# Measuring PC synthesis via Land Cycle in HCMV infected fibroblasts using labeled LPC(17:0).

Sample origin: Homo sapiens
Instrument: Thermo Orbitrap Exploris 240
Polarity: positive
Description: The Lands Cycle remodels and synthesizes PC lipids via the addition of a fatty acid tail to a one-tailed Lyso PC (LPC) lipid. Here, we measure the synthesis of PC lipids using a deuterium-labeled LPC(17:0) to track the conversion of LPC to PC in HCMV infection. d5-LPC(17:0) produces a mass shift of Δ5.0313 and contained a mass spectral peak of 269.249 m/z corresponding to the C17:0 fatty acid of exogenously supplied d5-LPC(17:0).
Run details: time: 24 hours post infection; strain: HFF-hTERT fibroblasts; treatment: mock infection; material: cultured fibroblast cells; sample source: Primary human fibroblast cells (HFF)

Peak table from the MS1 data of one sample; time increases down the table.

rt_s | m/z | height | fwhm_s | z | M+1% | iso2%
446 | 1530.0802 | 2.6e5 | 6 | - | - | -
446 | 485.2724 | 2.3e5 | 12 | - | - | -
446 | 1498.0617 | 1.8e5 | 6 | - | - | -
447 | 1311.8508 | 4.6e5 | 3 | 1 | 81 | -
447 | 804.5738 | 3.7e5 | 10 | - | - | -
447 | 857.5848 | 3.5e5 | 7 | - | - | -
447 | 818.5055 | 3.1e5 | 3 | - | - | -
447 | 698.2544 | 2.1e5 | 8 | - | - | -
447 | 450.3576 | 1.8e5 | 10 | - | - | -
447 | 381.1672 | 1.8e5 | 9 | - | - | -
448 | 240.2686 | 6.9e5 | 4 | - | - | -
448 | 846.5995 | 5.5e5 | 8 | - | - | -
448 | 778.5730 | 4.1e5 | 8 | - | - | -
448 | 666.6867 | 3.7e5 | 4 | - | - | -
448 | 1508.1006 | 3.2e5 | 7 | - | - | -
448 | 858.6169 | 3.0e5 | 3 | - | - | -
448 | 824.5376 | 6.4e5 | 6 | - | - | -
448 | 818.5660 | 5.3e5 | 9 | - | - | -
448 | 705.5618 | 4.7e5 | 14 | - | - | -
448 | 755.6029 | 2.9e5 | 6 | - | - | -
449 | 1484.1056 | 6.8e5 | 6 | 1 | 124 | -
449 | 794.5057 | 6.4e5 | 5 | - | - | -
449 | 688.5269 | 5.6e5 | 5 | - | - | -
449 | 609.5236 | 5.1e5 | 3 | - | - | -
449 | 807.6361 | 3.6e5 | 9 | - | - | -
450 | 820.6413 | 6.6e5 | 11 | 1 | 43 | -
450 | 1157.8343 | 6.5e5 | 5 | - | - | -
450 | 788.4982 | 6.0e5 | 5 | - | - | -
450 | 1142.7521 | 4.9e5 | 5 | - | - | -
450 | 478.3888 | 4.5e5 | 10 | - | - | -
450 | 1478.1148 | 3.6e5 | 5 | 1 | 119 | -
450 | 837.6397 | 3.2e5 | 3 | - | - | -
450 | 830.6816 | 3.0e5 | 5 | - | - | -
450 | 789.5594 | 3.0e5 | 6 | - | - | -
451 | 1542.1444 | 7.1e5 | 6 | - | - | -
451 | 868.5463 | 4.9e5 | 9 | - | - | -
451 | 1507.0890 | 3.7e5 | 3 | - | - | -
451 | 781.5932 | 3.2e5 | 9 | - | - | -
452 | 794.5951 | 6.6e5 | 13 | - | - | -
452 | 788.5160 | 6.3e5 | 7 | - | - | -
452 | 1544.1597 | 6.3e5 | 8 | 1 | 144 | -
452 | 1163.3578 | 5.6e5 | 6 | - | - | -
452 | 1291.8611 | 5.2e5 | 6 | - | - | -
452 | 489.2245 | 3.5e5 | 7 | - | - | -
452 | 745.6213 | 6.1e5 | 10 | - | - | -
452 | 1494.0875 | 5.7e5 | 8 | - | - | -
452 | 844.5358 | 5.1e5 | 7 | - | - | -
453 | 624.6731 | 3.3e5 | 4 | - | - | -
454 | 707.5775 | 7.2e5 | 8 | - | - | -
454 | 817.5915 | 5.4e5 | 18 | - | - | -
454 | 228.9649 | 4.1e5 | 16 | - | - | -
454 | 852.5584 | 3.7e5 | 10 | - | - | -
455 | 1575.1163 | 3.2e5 | 6 | - | - | -
455 | 714.5425 | 3.0e5 | 6 | - | - | -
456 | 1550.1131 | 5.8e5 | 3 | 1 | 145 | -
456 | 228.9662 | 4.0e5 | 10 | - | - | -
456 | 466.2585 | 4.0e5 | 10 | - | - | -
456 | 1561.1017 | 3.8e5 | 3 | - | - | -
456 | 730.5738 | 7.2e5 | 10 | 1 | 67 | -
456 | 1555.1493 | 5.2e5 | 7 | - | - | -
456 | 806.5085 | 4.4e5 | 4 | - | - | -
457 | 785.0851 | 5.4e5 | 7 | - | - | -
457 | 746.5960 | 4.0e5 | 8 | - | - | -
457 | 814.6118 | 4.0e5 | 8 | - | - | -
457 | 830.6369 | 3.6e5 | 6 | - | - | -
458 | 886.6514 | 6.1e5 | 7 | - | - | -
458 | 771.6359 | 3.2e5 | 10 | - | - | -
459 | 841.5755 | 2.8e5 | 11 | - | - | -
460 | 809.0835 | 6.9e5 | 6 | - | - | -
460 | 800.6056 | 6.0e5 | 17 | - | - | -
460 | 750.6012 | 5.0e5 | 6 | - | - | -
460 | 755.5386 | 4.1e5 | 10 | - | - | -
460 | 624.6819 | 2.2e5 | 5 | - | - | -
460 | 1573.1965 | 4.7e5 | 9 | - | - | -
460 | 596.6085 | 4.1e5 | 3 | - | - | -
461 | 635.4642 | 5.6e5 | 6 | - | - | -
461 | 641.5457 | 4.6e5 | 4 | - | - | -
461 | 282.2790 | 4.5e5 | 5 | - | - | -
461 | 866.5398 | 4.3e5 | 10 | - | - | -
461 | 878.5752 | 3.7e5 | 4 | - | - | -
461 | 502.3524 | 2.4e5 | 10 | - | - | -
462 | 893.5586 | 6.4e5 | 14 | - | - | -
462 | 848.5553 | 4.1e5 | 5 | - | - | -
462 | 857.5845 | 4.0e5 | 10 | - | - | -
463 | 1172.7425 | 7.1e5 | 3 | - | - | -
463 | 1116.7758 | 5.2e5 | 4 | - | - | -
463 | 1513.1400 | 5.0e5 | 3 | - | - | -
463 | 900.5684 | 4.9e5 | 16 | 1 | 41 | -
463 | 696.6130 | 4.8e5 | 4 | - | - | -
463 | 1462.1202 | 4.0e5 | 4 | - | - | -
463 | 1488.1366 | 3.9e5 | 6 | 1 | 92 | -
463 | 751.5924 | 2.9e5 | 3 | - | - | -
463 | 450.3577 | 1.7e5 | 6 | - | - | -
464 | 1200.7749 | 7.1e5 | 4 | 1 | 75 | -
464 | 1151.8124 | 6.3e5 | 4 | - | - | -
464 | 825.5587 | 5.4e5 | 10 | - | - | -
464 | 561.5238 | 4.5e5 | 4 | - | - | -
464 | 778.6156 | 3.7e5 | 3 | - | - | -
464 | 848.6148 | 3.2e5 | 16 | 1 | 70 | -
464 | 832.2388 | 2.6e5 | 5 | - | - | -
464 | 740.4985 | 2.5e5 | 6 | - | - | -
464 | 235.1692 | 2.5e5 | 14 | - | - | -
464 | 818.5893 | 6.2e5 | 16 | - | - | -
464 | 733.5929 | 6.2e5 | 13 | - | - | -
464 | 756.6334 | 4.7e5 | 4 | - | - | -
464 | 756.5893 | 3.8e5 | 14 | - | - | -
464 | 821.0828 | 3.5e5 | 10 | - | - | -
464 | 572.4879 | 2.9e5 | 6 | - | - | -
464 | 849.5588 | 2.2e5 | 6 | - | - | -
465 | 830.5657 | 4.3e5 | 6 | - | - | -
465 | 636.5918 | 2.7e5 | 6 | - | - | -
466 | 780.5891 | 6.5e5 | 22 | 1 | 49 | -
466 | 705.5622 | 3.3e5 | 6 | - | - | -
467 | 568.5657 | 4.8e5 | 5 | - | - | -
467 | 742.5349 | 4.1e5 | 4 | - | - | -
467 | 805.5767 | 2.9e5 | 10 | - | - | -
467 | 846.5965 | 1.9e5 | 9 | - | - | -
468 | 844.6053 | 6.4e5 | 17 | - | - | -
468 | 777.6081 | 6.2e5 | 11 | - | - | -
468 | 804.6312 | 2.9e5 | 6 | - | - | -
468 | 502.4101 | 2.0e5 | 19 | - | - | -
468 | 562.4097 | 1.8e5 | 7 | - | - | -
468 | 782.6495 | 3.1e5 | 6 | - | - | -
468 | 395.2259 | 2.7e5 | 5 | - | - | -
468 | 419.2427 | 1.9e5 | 13 | - | - | -
468 | 1111.7905 | 1.6e5 | 3 | - | - | -
468 | 442.2282 | 1.5e5 | 6 | - | - | -
469 | 858.5968 | 7.4e5 | 13 | - | - | -
469 | 821.5246 | 3.1e5 | 3 | - | - | -
469 | 773.5253 | 2.1e5 | 5 | - | - | -
470 | 600.5194 | 6.6e5 | 10 | 1 | 43 | -
470 | 850.5940 | 4.6e5 | 5 | 1 | 68 | -
470 | 1160.8023 | 4.1e5 | 4 | 1 | 60 | -
470 | 781.6183 | 3.9e5 | 11 | 1 | 59 | -
470 | 820.5214 | 3.3e5 | 5 | - | - | -
470 | 659.4466 | 3.2e5 | 3 | - | - | -
470 | 866.5871 | 2.3e5 | 15 | - | - | -
471 | 1154.9731 | 7.0e5 | 4 | 1 | 63 | -
471 | 839.6239 | 5.5e5 | 11 | - | - | -
471 | 886.6303 | 3.8e5 | 10 | - | - | -
471 | 644.5729 | 2.4e5 | 10 | - | - | -
471 | 705.5902 | 1.4e5 | 8 | - | - | -
472 | 796.5217 | 6.3e5 | 6 | 1 | 79 | -
472 | 614.5182 | 6.1e5 | 8 | - | - | -
472 | 859.6000 | 4.4e5 | 17 | - | - | -
472 | 341.2684 | 2.3e5 | 6 | - | - | -
472 | 731.5777 | 2.1e5 | 6 | - | - | -
472 | 788.5422 | 1.9e5 | 7 | - | - | -
472 | 588.5320 | 5.8e5 | 4 | 1 | 59 | -
472 | 667.6707 | 4.6e5 | 3 | - | - | -
472 | 845.6081 | 3.7e5 | 17 | - | - | -
472 | 1137.8058 | 3.5e5 | 4 | - | - | -
472 | 848.5761 | 3.1e5 | 4 | - | - | -
472 | 584.5610 | 2.3e5 | 15 | - | - | -
472 | 611.5389 | 2.3e5 | 6 | - | - | -
472 | 806.6048 | 2.3e5 | 13 | 1 | 74 | -
472 | 1294.8802 | 2.2e5 | 4 | - | - | -
472 | 685.6158 | 1.2e5 | 8 | - | - | -
473 | 1144.7673 | 7.0e5 | 4 | 1 | 72 | -
473 | 814.5318 | 5.8e5 | 6 | 1 | 53 | -
473 | 1538.1130 | 5.4e5 | 3 | 1 | 122 | 59
473 | 1520.1017 | 5.2e5 | 5 | 1 | 95 | -
473 | 531.4447 | 3.6e5 | 9 | - | - | -
473 | 790.5148 | 2.9e5 | 7 | - | - | -
473 | 802.5740 | 2.3e5 | 12 | - | - | -
473 | 479.3197 | 2.0e5 | 11 | - | - | -
474 | 784.5241 | 6.3e5 | 5 | - | - | -
474 | 847.6882 | 5.4e5 | 4 | 1 | 51 | -
474 | 502.2926 | 4.6e5 | 8 | - | - | -
474 | 772.6105 | 4.5e5 | 7 | - | - | -
474 | 763.7274 | 3.9e5 | 6 | - | - | -
474 | 1545.1057 | 3.4e5 | 6 | - | - | -
474 | 864.6368 | 2.9e5 | 11 | - | - | -
474 | 816.6270 | 2.9e5 | 12 | - | - | -
474 | 822.6569 | 2.9e5 | 7 | - | - | -
474 | 1387.8744 | 2.7e5 | 6 | - | - | -
474 | 815.5609 | 2.1e5 | 16 | - | - | -
474 | 526.2929 | 2.1e5 | 6 | - | - | -
474 | 450.3575 | 2.0e5 | 5 | - | - | -
474 | 279.1589 | 1.9e5 | 15 | - | - | -
475 | 808.6647 | 4.9e5 | 5 | 1 | 53 | -
475 | 741.5606 | 3.7e5 | 15 | - | - | -
475 | 876.6094 | 2.8e5 | 3 | - | - | -
475 | 698.2542 | 2.3e5 | 15 | - | - | -
475 | 723.5983 | 1.9e5 | 6 | - | - | -
475 | 835.6679 | 1.4e5 | 5 | - | - | -
476 | 791.5358 | 6.8e5 | 6 | - | - | -
476 | 582.5453 | 5.0e5 | 4 | - | - | -
476 | 1148.8019 | 4.3e5 | 4 | 1 | 70 | -
476 | 830.6469 | 3.8e5 | 5 | - | - | -
476 | 858.5212 | 2.7e5 | 16 | - | - | -
476 | 761.2180 | 2.0e5 | 14 | - | - | -
476 | 1073.8557 | 1.6e5 | 3 | - | - | -
476 | 523.4719 | 4.2e5 | 5 | - | - | -
476 | 563.4643 | 2.6e5 | 4 | - | - | -
476 | 850.5704 | 2.5e5 | 17 | - | - | -
477 | 868.6409 | 3.7e5 | 7 | 1 | 65 | -
477 | 874.5915 | 2.5e5 | 4 | 1 | 78 | -
477 | 442.2279 | 1.5e5 | 3 | - | - | -
477 | 867.5430 | 1.4e5 | 6 | - | - | -
478 | 852.6098 | 6.8e5 | 5 | 1 | 52 | -
478 | 419.2622 | 1.9e5 | 22 | - | - | -
479 | 822.5377 | 2.5e5 | 9 | - | - | -
479 | 562.4099 | 2.0e5 | 14 | - | - | -
479 | 817.5764 | 1.1e5 | 4 | - | - | -
480 | 761.6531 | 4.8e5 | 9 | - | - | -
480 | 902.5839 | 4.1e5 | 11 | - | - | -
480 | 809.6237 | 1.9e5 | 14 | - | - | -
480 | 577.5188 | 1.8e5 | 7 | - | - | -
480 | 849.6213 | 1.8e5 | 8 | - | - | -
480 | 574.5555 | 1.7e5 | 3 | - | - | -
480 | 377.1957 | 1.4e5 | 9 | - | - | -
480 | 634.5400 | 6.0e5 | 4 | 1 | 38 | -
480 | 796.6637 | 4.2e5 | 6 | - | - | -
480 | 850.6301 | 3.6e5 | 12 | 1 | 67 | -
480 | 718.6335 | 3.4e5 | 6 | 1 | 46 | -
480 | 639.4952 | 3.1e5 | 5 | 1 | 45 | -
480 | 818.6459 | 2.9e5 | 5 | 1 | 75 | -
480 | 919.5749 | 2.4e5 | 11 | - | - | -
480 | 599.5031 | 2.2e5 | 4 | - | - | -
480 | 841.5769 | 1.7e5 | 22 | - | - | -
480 | 620.4937 | 1.6e5 | 8 | - | - | -
481 | 532.4394 | 4.9e5 | 3 | - | - | -
481 | 616.5329 | 4.4e5 | 3 | - | - | -
481 | 734.6056 | 3.5e5 | 18 | - | - | -
481 | 617.5132 | 3.3e5 | 6 | - | - | -
481 | 568.3629 | 3.0e5 | 34 | - | - | -
481 | 515.4128 | 2.8e5 | 3 | - | - | -
481 | 837.6634 | 2.5e5 | 7 | - | - | -
481 | 810.0907 | 2.3e5 | 8 | - | - | -
481 | 894.6567 | 1.7e5 | 11 | - | - | -
481 | 867.5905 | 1.7e5 | 7 | - | - | -
482 | 886.5712 | 3.8e5 | 7 | 1 | 79 | 50
482 | 502.3526 | 3.6e5 | 13 | - | - | -
482 | 584.5246 | 3.3e5 | 6 | - | - | -
482 | 872.5671 | 3.0e5 | 15 | - | - | -
482 | 852.5691 | 2.9e5 | 7 | - | - | -
482 | 822.1236 | 2.3e5 | 6 | 2 | 143 | -
482 | 903.5878 | 2.2e5 | 6 | - | - | -
482 | 634.5763 | 2.1e5 | 6 | - | - | -
482 | 550.5556 | 2.0e5 | 4 | - | - | -
482 | 798.0911 | 1.9e5 | 5 | - | - | -
482 | 764.5574 | 1.7e5 | 4 | - | - | -
483 | 822.5980 | 7.1e5 | 17 | 2 | 62 | -
483 | 568.5660 | 3.6e5 | 4 | - | - | -
483 | 901.6372 | 3.0e5 | 13 | 1 | 45 | -
484 | 766.6545 | 7.2e5 | 6 | 1 | 48 | -
484 | 868.5551 | 6.0e5 | 10 | 1 | 72 | 42
484 | 795.5689 | 5.0e5 | 10 | - | - | -
484 | 946.5720 | 2.6e5 | 16 | - | - | -
484 | 549.4875 | 2.4e5 | 6 | - | - | -
484 | 940.5547 | 2.1e5 | 7 | - | - | -
484 | 748.5258 | 1.7e5 | 6 | - | - | -
484 | 930.5450 | 1.3e5 | 6 | - | - | -
484 | 800.1078 | 3.5e5 | 5 | - | - | -
484 | 520.3632 | 3.3e5 | 11 | - | - | -
484 | 668.6185 | 3.0e5 | 6 | - | - | -
484 | 831.6937 | 2.8e5 | 18 | - | - | -
485 | 773.6514 | 6.3e5 | 9 | 1 | 77 | -
485 | 704.5581 | 4.3e5 | 7 | - | - | -
485 | 684.6131 | 4.3e5 | 6 | 1 | 39 | -
485 | 884.5526 | 3.9e5 | 5 | 1 | 49 | -
485 | 1576.2257 | 2.4e5 | 4 | - | - | -
485 | 816.5481 | 2.3e5 | 10 | - | - | -
486 | 1202.7917 | 4.9e5 | 3 | 1 | 73 | -
486 | 1174.7585 | 4.7e5 | 3 | - | - | -
486 | 1184.7792 | 4.2e5 | 4 | - | - | -
486 | 808.6208 | 2.3e5 | 16 | - | - | -
486 | 586.4524 | 1.7e5 | 16 | - | - | -
486 | 865.5705 | 1.6e5 | 6 | - | - | -
487 | 804.6334 | 4.7e5 | 5 | 1 | 54 | -
487 | 1153.8279 | 3.8e5 | 3 | 1 | 80 | -
487 | 880.5909 | 3.0e5 | 10 | - | - | -
487 | 912.5861 | 2.4e5 | 4 | - | - | -
487 | 759.6079 | 2.3e5 | 29 | - | - | -
487 | 735.6080 | 2.0e5 | 13 | - | - | -
487 | 503.3560 | 1.4e5 | 10 | - | - | -
487 | 531.4623 | 1.4e5 | 10 | - | - | -
488 | 804.5886 | 1.8e5 | 4 | - | - | -
488 | 593.5975 | 7.4e5 | 5 | 1 | 38 | -
488 | 1184.8002 | 6.8e5 | 4 | 1 | 107 | -
488 | 823.6014 | 4.0e5 | 22 | - | - | -
488 | 891.5873 | 2.3e5 | 3 | - | - | -
488 | 450.3576 | 2.3e5 | 6 | - | - | -
488 | 823.6551 | 1.6e5 | 11 | - | - | -
488 | 579.4021 | 1.3e5 | 27 | - | - | -
488 | 824.6416 | 1.3e5 | 12 | - | - | -
488 | 674.5043 | 1.2e5 | 12 | - | - | -
489 | 1413.0041 | 7.5e5 | 3 | 1 | 109 | 48
489 | 888.6463 | 5.1e5 | 10 | 1 | 50 | -
489 | 694.4947 | 5.1e5 | 5 | 1 | 57 | -
489 | 758.6048 | 4.9e5 | 26 | - | - | -
489 | 802.5714 | 4.7e5 | 8 | - | - | -
489 | 761.7123 | 3.0e5 | 6 | 1 | 74 | -
489 | 946.7400 | 2.9e5 | 5 | 1 | 68 | -
489 | 1070.7574 | 2.8e5 | 3 | 1 | 100 | -
489 | 682.5739 | 1.8e5 | 4 | - | - | -
490 | 888.5859 | 6.9e5 | 5 | 1 | 63 | 36
490 | 766.6541 | 6.9e5 | 4 | 1 | 46 | -
490 | 837.6826 | 5.6e5 | 7 | 1 | 46 | -
490 | 736.5060 | 4.9e5 | 4 | - | - | -
490 | 918.7082 | 4.7e5 | 6 | 1 | 68 | -
490 | 778.5887 | 4.5e5 | 5 | 1 | 61 | -
490 | 551.3281 | 3.8e5 | 3 | - | - | -
490 | 756.5804 | 3.7e5 | 13 | - | - | -
490 | 603.5341 | 2.4e5 | 6 | - | - | -
490 | 1220.9192 | 1.8e5 | 4 | - | - | -
491 | 587.5482 | 6.7e5 | 5 | 1 | 41 | -
491 | 774.5373 | 5.1e5 | 6 | 1 | 39 | -
491 | 624.6396 | 5.1e5 | 3 | - | - | -
491 | 904.6175 | 3.8e5 | 7 | - | - | -
491 | 760.6207 | 3.5e5 | 15 | - | - | -
491 | 804.6105 | 3.3e5 | 4 | - | - | -
491 | 310.3104 | 2.9e5 | 4 | - | - | -
491 | 604.6021 | 2.8e5 | 3 | - | - | -
491 | 910.5687 | 2.7e5 | 6 | - | - | -
491 | 885.7850 | 2.6e5 | 3 | - | - | -
491 | 609.6039 | 2.4e5 | 3 | - | - | -
491 | 817.5767 | 1.3e5 | 10 | - | - | -
492 | 803.5745 | 3.2e5 | 10 | - | - | -
492 | 824.5538 | 2.4e5 | 10 | - | - | -
492 | 771.6366 | 2.1e5 | 6 | - | - | -
492 | 282.2790 | 2.0e5 | 6 | - | - | -
492 | 572.4882 | 1.9e5 | 23 | - | - | -
492 | 835.5256 | 1.6e5 | 5 | - | - | -
492 | 876.6464 | 1.5e5 | 8 | - | - | -
492 | 610.5401 | 6.4e5 | 6 | 1 | 40 | -
492 | 711.6603 | 4.6e5 | 3 | - | - | -
492 | 615.4955 | 4.0e5 | 6 | - | - | -
492 | 846.6208 | 3.0e5 | 22 | - | - | -
492 | 354.3001 | 2.8e5 | 3 | - | - | -
492 | 820.6410 | 2.1e5 | 15 | - | - | -
492 | 904.5997 | 2.0e5 | 14 | - | - | -
492 | 562.4098 | 1.5e5 | 5 | - | - | -
492 | 560.4789 | 1.5e5 | 14 | - | - | -
492 | 733.5929 | 1.4e5 | 6 | - | - | -
492 | 850.5531 | 1.4e5 | 15 | - | - | -
493 | 876.6693 | 3.2e5 | 3 | 1 | 51 | -
493 | 694.6334 | 3.0e5 | 6 | 1 | 41 | -
493 | 761.6235 | 1.7e5 | 15 | - | - | -
493 | 494.4113 | 9.8e4 | 6 | - | - | -
494 | 630.6178 | 3.5e5 | 4 | 1 | 43 | -
494 | 848.6365 | 3.3e5 | 3 | 1 | 72 | -
494 | 575.5032 | 2.9e5 | 7 | 1 | 52 | -
494 | 859.6633 | 1.8e5 | 6 | - | - | -
494 | 648.6287 | 1.7e5 | 6 | - | - | -
494 | 858.6591 | 1.7e5 | 3 | - | - | -
494 | 854.6873 | 1.6e5 | 3 | - | - | -
494 | 644.5972 | 1.4e5 | 7 | - | - | -
494 | 419.2427 | 1.3e5 | 7 | - | - | -
494 | 770.5677 | 1.1e5 | 14 | - | - | -
495 | 825.6835 | 5.1e5 | 11 | 1 | 56 | -
495 | 842.5637 | 3.2e5 | 6 | 1 | 70 | -
495 | 1138.8173 | 1.9e5 | 3 | 1 | 90 | -
495 | 830.6259 | 1.5e5 | 5 | - | - | -
495 | 868.6029 | 1.5e5 | 14 | - | - | -
495 | 1296.3629 | 1.4e5 | 3 | - | - | -
495 | 800.5541 | 1.2e5 | 7 | - | - | -
495 | 612.1809 | 1.2e5 | 11 | - | - | -
496 | 779.5747 | 1.5e5 | 10 | - | - | -
496 | 878.6249 | 1.3e5 | 5 | - | - | -
496 | 930.6329 | 9.3e4 | 9 | - | - | -
496 | 847.6236 | 1.8e5 | 23 | - | - | -
496 | 610.5767 | 1.3e5 | 6 | - | - | -
496 | 682.6337 | 1.2e5 | 5 | - | - | -
496 | 805.5927 | 1.1e5 | 3 | - | - | -
496 | 603.4955 | 1.1e5 | 4 | - | - | -
497 | 823.6392 | 3.9e5 | 23 | - | - | -
497 | 853.6493 | 2.0e5 | 12 | - | - | -
497 | 660.5556 | 1.6e5 | 3 | - | - | -
497 | 744.6494 | 1.1e5 | 3 | - | - | -
498 | 757.5926 | 4.0e5 | 10 | - | - | -
498 | 778.5722 | 3.0e5 | 10 | - | - | -
498 | 780.6337 | 2.7e5 | 5 | 1 | 39 | -
498 | 1150.8174 | 1.9e5 | 5 | 1 | 86 | -
499 | 720.6498 | 2.6e5 | 4 | - | - | -
499 | 886.6282 | 1.2e5 | 10 | - | - | -
499 | 460.3058 | 1.0e5 | 3 | - | - | -
499 | 469.2196 | 8.6e4 | 7 | - | - | -
500 | 796.5823 | 5.9e5 | 7 | 1 | 42 | -
500 | 636.5558 | 5.5e5 | 6 | 1 | 40 | -
500 | 786.6807 | 4.4e5 | 5 | - | - | -
500 | 854.6259 | 3.7e5 | 6 | 1 | 56 | -
500 | 641.5111 | 3.3e5 | 6 | 1 | 49 | -
500 | 687.4774 | 2.2e5 | 5 | - | - | -
500 | 876.6071 | 2.0e5 | 9 | 1 | 59 | -
500 | 912.5998 | 1.2e5 | 10 | - | - | -
500 | 628.5506 | 7.2e5 | 12 | 1 | 39 | -
500 | 865.6497 | 7.1e5 | 15 | 1 | 40 | -
500 | 1211.0363 | 5.5e5 | 3 | - | - | -
500 | 596.5973 | 5.2e5 | 4 | 1 | 28 | -
500 | 852.6457 | 4.4e5 | 15 | - | - | -
500 | 601.5189 | 3.4e5 | 5 | 1 | 49 | -
500 | 846.6560 | 3.3e5 | 10 | 1 | 48 | -
500 | 808.6625 | 3.2e5 | 6 | 1 | 54 | -
500 | 737.7125 | 2.3e5 | 4 | - | - | -
500 | 653.5712 | 2.3e5 | 3 | - | - | -
500 | 1022.7465 | 2.1e5 | 3 | - | - | -
500 | 877.6363 | 1.8e5 | 11 | 1 | 70 | -
500 | 1009.7663 | 1.7e5 | 4 | - | - | -
